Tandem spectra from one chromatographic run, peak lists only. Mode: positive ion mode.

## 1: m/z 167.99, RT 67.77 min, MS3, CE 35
(69.001) 3
(97.922) 3
(110.008) 91
(121.907) 9
(125.930) 54
(126.931) 15
(138.017) 28
(150.042) 100
(154.210) 3

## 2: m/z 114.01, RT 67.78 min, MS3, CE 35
(95.906) 100

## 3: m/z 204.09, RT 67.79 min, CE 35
(95.897) 21
(113.896) 80
(126.001) 27
(126.882) 3
(137.938) 32
(143.888) 15
(144.904) 2
(149.990) 7
(155.986) 21
(162.098) 5
(167.927) 100
(186.000) 38

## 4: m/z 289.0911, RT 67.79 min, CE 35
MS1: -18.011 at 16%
(109.056) 5
(126.981) 84
(140.998) 4
(144.995) 12
(168.856) 5
(175.107) 6
(191.197) 7
(192.971) 6
(194.875) 5
(199.064) 12
(200.078) 4
(205.207) 5
(207.764) 4
(211.075) 6
(215.002) 4
(227.107) 6
(243.024) 9
(246.952) 4
(253.052) 17
(261.027) 8
(271.064) 100
(279.940) 21

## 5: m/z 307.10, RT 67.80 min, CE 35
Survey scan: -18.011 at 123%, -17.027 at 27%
(126.833) 5
(144.959) 40
(162.971) 3
(192.868) 2
(194.811) 2
(200.127) 3
(211.022) 5
(218.805) 3
(222.905) 10
(229.130) 3
(232.951) 2
(241.263) 3
(242.946) 11
(246.932) 12
(249.190) 5
(253.177) 7
(261.067) 8
(262.253) 3
(264.979) 8
(271.019) 14
(278.945) 13
(289.105) 100

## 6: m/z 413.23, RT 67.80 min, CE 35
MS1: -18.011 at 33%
(241.267) 7
(243.165) 6
(249.080) 7
(256.974) 13
(268.049) 8
(283.091) 5
(296.988) 13
(298.038) 13
(299.085) 9
(311.293) 8
(313.023) 4
(315.289) 6
(325.221) 33
(327.070) 13
(339.184) 18
(341.315) 7
(353.075) 8
(367.246) 5
(369.292) 9
(383.658) 5
(393.280) 6
(395.360) 100

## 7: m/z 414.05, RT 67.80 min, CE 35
(212.040) 15
(221.051) 8
(238.964) 12
(255.291) 7
(265.284) 11
(268.261) 7
(271.187) 12
(281.908) 18
(294.128) 8
(296.284) 9
(301.107) 12
(311.192) 16
(319.188) 8
(323.990) 100
(325.091) 11
(339.342) 7
(342.274) 8
(353.326) 7
(377.824) 8
(395.268) 67
(396.256) 34
(405.256) 7

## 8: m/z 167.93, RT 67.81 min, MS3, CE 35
(95.980) 4
(97.930) 3
(107.917) 3
(109.961) 100
(122.092) 11
(123.901) 3
(126.051) 67
(127.088) 3
(137.894) 45
(140.012) 3
(149.857) 60

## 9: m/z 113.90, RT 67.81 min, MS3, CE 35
(95.917) 100

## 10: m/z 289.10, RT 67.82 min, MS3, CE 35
(161.169) 15
(181.142) 55
(193.305) 29
(197.159) 33
(231.107) 23
(231.720) 19
(253.235) 99
(260.656) 57
(266.349) 100
(270.982) 58

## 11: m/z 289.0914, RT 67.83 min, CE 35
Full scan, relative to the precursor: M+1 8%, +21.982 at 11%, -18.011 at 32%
(117.088) 9
(127.006) 72
(145.030) 9
(154.048) 4
(162.962) 14
(168.955) 18
(189.025) 14
(193.179) 27
(207.051) 6
(210.938) 9
(213.191) 22
(215.159) 28
(220.033) 8
(222.967) 7
(228.933) 7
(235.077) 11
(242.971) 21
(253.031) 35
(261.078) 8
(264.132) 4
(271.131) 100
(280.117) 19

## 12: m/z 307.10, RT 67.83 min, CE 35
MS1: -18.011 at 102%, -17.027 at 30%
(126.854) 44
(145.023) 100
(181.172) 34
(192.158) 10
(217.006) 8
(227.033) 13
(242.939) 14
(250.262) 13
(259.005) 7
(261.262) 21
(262.224) 19
(288.053) 41
(289.098) 55
(289.770) 27
(298.248) 26

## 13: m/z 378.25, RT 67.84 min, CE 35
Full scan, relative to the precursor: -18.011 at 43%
(119.151) 8
(121.000) 9
(130.933) 12
(147.062) 9
(163.143) 9
(166.880) 10
(177.176) 9
(179.201) 8
(197.199) 15
(198.151) 9
(220.037) 11
(232.997) 9
(243.205) 17
(246.968) 14
(250.014) 10
(288.040) 61
(292.319) 10
(297.160) 12
(329.311) 12
(330.161) 14
(360.127) 100
(361.260) 80

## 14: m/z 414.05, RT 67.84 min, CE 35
(208.220) 9
(226.884) 10
(242.240) 7
(255.080) 18
(271.269) 9
(281.235) 8
(293.978) 14
(296.170) 12
(298.255) 6
(299.221) 7
(310.176) 10
(311.276) 14
(312.215) 6
(324.067) 100
(325.232) 48
(327.141) 16
(339.173) 20
(355.410) 17
(360.038) 12
(375.850) 7
(395.245) 61
(396.261) 36

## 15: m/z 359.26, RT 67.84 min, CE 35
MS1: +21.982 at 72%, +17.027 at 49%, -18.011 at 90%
(183.220) 4
(184.980) 3
(211.042) 4
(215.112) 4
(235.186) 9
(241.072) 3
(251.285) 9
(265.808) 4
(281.322) 5
(299.101) 5
(305.299) 6
(310.358) 5
(313.181) 6
(313.922) 9
(323.302) 12
(331.134) 8
(336.220) 6
(339.170) 5
(341.194) 100
(342.114) 7
(344.323) 4
(350.761) 6

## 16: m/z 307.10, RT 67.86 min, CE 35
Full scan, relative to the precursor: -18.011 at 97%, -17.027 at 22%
(127.014) 5
(145.058) 46
(162.889) 12
(192.997) 8
(201.116) 4
(210.982) 5
(217.130) 8
(219.089) 3
(227.196) 7
(230.908) 4
(237.123) 6
(243.134) 5
(253.067) 9
(259.896) 3
(261.051) 13
(271.108) 31
(272.255) 3
(276.888) 3
(279.114) 14
(289.045) 100
(290.020) 5
(298.160) 9

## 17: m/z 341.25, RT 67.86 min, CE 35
(121.067) 5
(143.189) 3
(161.107) 7
(183.218) 4
(185.188) 3
(244.778) 6
(251.271) 9
(267.253) 14
(295.173) 3
(305.285) 6
(311.166) 7
(313.225) 2
(323.352) 100

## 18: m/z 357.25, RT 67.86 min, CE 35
(162.998) 2
(185.046) 2
(213.051) 2
(237.174) 2
(241.229) 4
(251.181) 2
(267.127) 8
(321.358) 5
(339.246) 100

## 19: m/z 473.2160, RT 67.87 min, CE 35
(202.939) 5
(228.997) 5
(267.132) 10
(313.238) 9
(325.336) 6
(342.313) 6
(362.671) 5
(365.314) 6
(366.761) 8
(369.294) 57
(383.468) 5
(385.275) 20
(393.259) 10
(401.071) 8
(411.311) 48
(413.179) 100
(427.305) 26
(429.196) 44
(437.073) 60
(445.453) 13
(454.669) 11
(455.286) 69

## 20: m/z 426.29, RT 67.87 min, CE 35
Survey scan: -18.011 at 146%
(146.987) 12
(149.051) 10
(203.916) 12
(243.113) 11
(300.333) 10
(302.299) 10
(306.054) 21
(307.326) 10
(311.028) 13
(326.360) 26
(328.022) 15
(335.871) 12
(337.206) 11
(372.401) 21
(379.761) 13
(381.778) 12
(385.095) 20
(390.331) 16
(408.290) 100
(409.294) 33
(409.948) 10
(417.253) 25

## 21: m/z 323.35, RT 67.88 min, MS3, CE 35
(105.114) 9
(109.069) 22
(132.963) 6
(135.245) 9
(152.939) 6
(179.002) 5
(191.290) 14
(207.917) 12
(213.102) 7
(223.207) 13
(245.262) 40
(253.124) 11
(263.332) 17
(281.152) 77
(287.275) 35
(305.393) 100

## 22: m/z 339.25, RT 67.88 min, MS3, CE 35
(130.770) 19
(135.117) 20
(146.863) 18
(173.036) 17
(187.558) 6
(198.996) 10
(207.184) 7
(244.881) 12
(245.579) 17
(249.071) 9
(283.182) 25
(296.952) 15
(303.107) 57
(311.136) 16
(319.323) 13
(321.304) 100

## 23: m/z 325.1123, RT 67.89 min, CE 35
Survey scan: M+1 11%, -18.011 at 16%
(144.888) 6
(162.902) 10
(212.197) 4
(213.025) 5
(222.896) 2
(237.170) 2
(252.962) 9
(259.060) 9
(268.128) 100
(269.280) 61
(271.009) 21
(288.822) 92
(307.158) 27

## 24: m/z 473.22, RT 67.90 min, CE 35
(307.113) 13
(335.182) 11
(339.203) 20
(341.364) 21
(367.229) 13
(369.151) 100
(375.269) 9
(377.317) 27
(383.137) 10
(393.305) 28
(410.472) 7
(411.261) 27
(413.002) 54
(413.692) 8
(419.272) 14
(423.455) 8
(427.355) 47
(429.130) 21
(437.162) 74
(452.411) 9
(455.150) 95
(455.943) 8

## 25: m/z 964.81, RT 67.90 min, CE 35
(326.828) 33
(874.994) 41
(952.984) 100

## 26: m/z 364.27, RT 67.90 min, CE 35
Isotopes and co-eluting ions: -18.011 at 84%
(139.003) 9
(153.024) 8
(171.124) 10
(183.988) 6
(185.235) 9
(189.003) 7
(198.226) 44
(203.173) 27
(204.122) 7
(210.238) 10
(212.132) 14
(274.143) 34
(275.178) 65
(286.707) 7
(305.167) 31
(321.357) 19
(323.128) 10
(326.013) 7
(329.221) 8
(331.992) 9
(346.145) 100
(347.251) 67

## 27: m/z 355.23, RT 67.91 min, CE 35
(175.023) 2
(187.103) 2
(207.060) 3
(214.902) 3
(220.887) 3
(295.095) 4
(305.224) 3
(313.911) 18
(319.338) 6
(323.147) 4
(332.036) 2
(337.270) 100

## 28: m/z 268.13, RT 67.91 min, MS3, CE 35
(212.058) 100
(252.188) 3

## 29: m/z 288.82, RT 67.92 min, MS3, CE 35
(133.129) 28
(240.567) 10
(253.755) 32
(271.326) 100

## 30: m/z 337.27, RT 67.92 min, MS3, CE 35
(118.806) 4
(121.030) 6
(166.731) 17
(173.451) 11
(190.948) 5
(193.043) 4
(195.019) 6
(209.469) 4
(210.818) 7
(223.115) 6
(234.931) 4
(237.269) 4
(243.235) 19
(245.157) 10
(253.135) 9
(265.203) 12
(273.247) 5
(282.321) 8
(301.170) 4
(305.372) 9
(308.986) 24
(319.221) 100

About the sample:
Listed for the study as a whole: food metagenome, blank sample
Mass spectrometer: LTQ-FT (Thermo Fisher Scientific)
Sample: food: Honey; organism: food metagenome
Dataset: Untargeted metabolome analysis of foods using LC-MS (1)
